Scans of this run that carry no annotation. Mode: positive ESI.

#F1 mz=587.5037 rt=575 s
186.128/86
195.969/88
226.951/86
233.028/60
241.116/68
311.289/98
321.915/68
368.792/70
461.241/66
494.908/152
496.901/64
583.894/68
584.014/60
584.063/80
584.436/84
584.735/126
585.418/84
587.510/999

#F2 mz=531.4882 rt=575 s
90.976/116
148.010/67
158.960/88
190.902/82
195.970/112
226.951/301
254.054/78
258.966/68
263.955/86
292.931/74
312.848/80
321.181/67
359.756/67
368.949/78
370.088/67
529.358/91
529.418/84
531.485/999

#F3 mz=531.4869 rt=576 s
90.977/57
99.081/20
148.010/29
158.961/64
162.979/21
184.889/31
226.952/466
263.957/26
325.300/25
368.970/28
392.092/21
397.195/26
436.937/52
482.951/33
529.273/22
529.395/23
529.636/24
531.485/999

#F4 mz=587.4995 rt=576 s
90.976/50
153.128/34
179.180/71
195.970/111
200.869/39
291.016/34
311.307/35
331.259/64
352.899/34
371.238/35
386.960/66
494.907/91
543.000/40
584.438/55
584.722/76
585.308/46
585.429/46
587.499/999

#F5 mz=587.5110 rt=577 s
83.083/394
169.109/436
169.992/450
195.977/999
263.956/549
266.017/436
279.226/436
283.106/507
304.992/478
309.310/408
317.201/450
331.939/619
494.910/929
583.818/422
584.366/647
584.435/492
584.730/872
585.321/408

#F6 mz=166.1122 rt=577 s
83.062/74
85.078/43
108.009/30
120.057/33
121.078/30
123.092/34
124.087/999
125.069/45
125.088/46
139.080/30
148.090/57
150.072/25

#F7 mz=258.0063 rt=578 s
87.962/128
87.981/77
90.975/999
104.007/182
105.001/77
120.987/84
122.020/64
148.011/77
150.066/87
172.073/54
179.120/74
189.101/91
190.016/111
190.903/64
191.014/57
212.038/77
217.133/118

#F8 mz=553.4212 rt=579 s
90.974/139
107.965/81
117.094/76
203.133/86
215.029/78
216.927/121
259.837/89
273.183/91
325.214/170
326.215/111
337.185/86
516.378/89
550.571/96
550.629/999
551.327/78
551.375/116
551.627/544
553.414/539

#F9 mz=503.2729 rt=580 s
90.977/70
135.008/75
184.887/147
228.959/75
233.023/111
279.118/67
298.976/89
299.007/94
302.063/75
309.835/70
369.218/67
390.865/77
400.248/72
452.999/67
457.292/77
501.339/77
501.377/75
503.279/999

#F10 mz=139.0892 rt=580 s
81.032/136
83.060/121
110.072/189
134.839/220
139.090/999

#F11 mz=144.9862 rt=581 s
85.038/43
103.953/30
121.930/35
121.966/999
122.969/29
123.965/69
131.962/141
133.962/31

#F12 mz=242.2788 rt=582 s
85.101/649
90.980/999
106.947/421
107.966/298
126.028/403
133.976/298
162.053/386
174.995/368
175.098/316
202.965/386
213.985/386
214.159/333

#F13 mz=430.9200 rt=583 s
90.974/344
91.980/93
158.963/344
181.079/79
182.967/89
193.010/89
193.070/83
223.804/83
226.910/106
226.951/999
227.958/83
244.842/83
294.936/93
375.144/89
428.236/112
428.311/397
429.219/106
429.275/341

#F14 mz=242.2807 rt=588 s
87.977/796
90.976/281
107.956/359
173.970/328
174.098/312
175.034/406
177.062/531
195.976/297
199.118/453
200.099/515
213.984/999
216.116/265

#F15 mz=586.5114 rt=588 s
90.979/248
223.093/248
226.953/384
243.095/272
256.967/272
259.009/312
271.255/256
298.305/448
309.849/224
474.108/216
519.280/440
542.962/216
582.875/216
583.383/352
583.896/431
584.303/288
584.561/999
586.511/871

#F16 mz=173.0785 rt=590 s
130.062/346
131.069/53
148.924/59
157.084/142
173.079/999

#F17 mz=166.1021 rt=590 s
80.948/24
83.060/26
84.039/40
107.009/30
122.082/29
124.037/33
124.052/27
124.086/999
125.069/57
125.080/64
126.089/28
148.088/38
149.081/57

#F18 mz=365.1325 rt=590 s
90.974/606
156.986/71
158.963/612
173.983/74
178.099/94
182.067/87
219.067/120
226.952/482
236.119/76
243.120/69
257.043/87
261.119/82
290.153/127
295.155/74
307.152/84
363.141/71
363.216/112
365.134/999

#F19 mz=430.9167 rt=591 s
87.977/98
90.976/158
124.046/92
139.072/72
149.093/69
158.962/141
190.029/95
208.876/66
226.951/999
227.954/158
235.969/92
295.005/69
304.989/69
317.154/78
323.929/89
363.178/153
428.303/340
429.282/610

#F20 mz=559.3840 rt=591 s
87.042/120
89.050/79
90.973/142
133.083/93
183.070/95
184.888/133
188.009/79
226.952/98
381.143/82
438.659/109
515.317/101
556.415/87
556.902/103
557.294/158
557.337/166
557.388/109
557.500/117
559.380/999

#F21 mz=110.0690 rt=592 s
108.517/546
110.072/999

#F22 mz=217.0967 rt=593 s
80.948/999
90.975/542
91.979/169
91.995/288
134.070/229
148.095/271
149.112/229
161.089/195
175.090/254
188.107/152
189.077/144
199.075/161

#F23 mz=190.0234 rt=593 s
87.018/53
87.976/610
104.008/999
105.002/264
122.020/53
125.071/69
130.012/66
137.071/92
147.013/300
149.066/79
149.103/79
150.079/86
150.112/76
156.058/96
167.965/63
174.100/76
190.021/96

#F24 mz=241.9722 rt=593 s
85.097/674
87.980/999
106.945/790
159.092/442
175.032/465
176.079/465
225.125/395

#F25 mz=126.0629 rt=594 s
84.082/67
85.043/91
109.054/67
124.090/137
126.066/999

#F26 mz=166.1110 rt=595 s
83.057/61
84.044/189
85.038/24
107.063/25
107.082/28
122.066/21
123.096/26
124.086/999
125.073/91
125.089/66
147.092/21
148.084/78
149.076/59

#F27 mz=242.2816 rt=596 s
87.978/55
90.973/51
107.964/100
125.976/45
152.963/31
161.085/31
173.012/41
173.080/39
173.984/90
195.979/69
197.078/33
197.866/49
213.114/35
242.283/999

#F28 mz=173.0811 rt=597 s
87.093/88
87.973/52
130.061/370
132.065/69
159.101/69
173.080/999

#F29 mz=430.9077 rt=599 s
90.977/388
123.043/107
129.983/75
144.992/70
158.964/359
162.991/84
226.951/999
227.959/93
228.954/130
258.010/84
304.988/93
317.939/70
325.209/84
328.952/81
363.062/72
428.309/295
429.160/84
429.285/426

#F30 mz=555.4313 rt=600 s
87.044/269
123.041/121
133.086/148
158.964/210
226.950/272
273.178/148
274.186/179
316.977/124
327.225/630
368.964/124
485.213/134
552.287/117
552.624/183
553.258/124
553.345/999
553.459/117
553.636/148
553.845/372

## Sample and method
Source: Homo sapiens
Instrument: impact
Time: day 12
Clinical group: healthy
Material: feces
Extract: ethanol-water (9:1)
Method: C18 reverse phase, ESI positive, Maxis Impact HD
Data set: Malawi Legume Study
Keywords: Stool, metabolomics
Repository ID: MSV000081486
